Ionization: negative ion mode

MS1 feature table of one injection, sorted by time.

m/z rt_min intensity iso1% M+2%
891.684 17.20 3.8e1 - -
118.901 17.20 3.5e1 - -
369.307 17.20 3.0e1 - -
787.570 17.21 6.0e1 - -
805.604 17.21 5.3e1 - -
715.515 17.21 4.4e1 - -
949.660 17.21 3.8e1 - -
946.683 17.21 3.7e1 - -
641.429 17.21 2.3e1 - -
325.174 17.21 1.7e1 - -
727.493 17.22 6.8e1 - -
234.820 17.22 4.2e1 - -
960.688 17.22 3.5e1 - -
794.391 17.22 2.7e1 - -
153.869 17.22 2.0e1 - -
1091.784 17.22 1.9e1 - -
795.369 17.22 1.7e1 - -
897.671 17.23 4.8e1 - -
898.658 17.23 4.5e1 - -
809.616 17.23 3.5e1 - -
523.350 17.23 3.0e1 - -
629.469 17.23 2.7e1 - -
804.553 17.23 2.6e1 - -
841.597 17.23 2.4e1 - -
1101.758 17.23 1.8e1 - -
701.501 17.23 6.7e1 - -
1035.729 17.23 6.7e1 - -
485.288 17.23 4.4e1 - -
774.607 17.23 3.9e1 - -
101.933 17.23 3.8e1 - -
975.634 17.23 2.1e1 - -
485.277 17.24 4.3e1 - -
922.688 17.24 3.7e1 - -
438.340 17.24 3.3e1 - -
947.668 17.25 5.3e1 - -
1019.704 17.25 2.9e1 - -
395.254 17.25 2.9e1 - -
867.620 17.25 2.4e1 - -
614.437 17.25 1.8e1 - -
144.922 17.26 4.3e1 - -
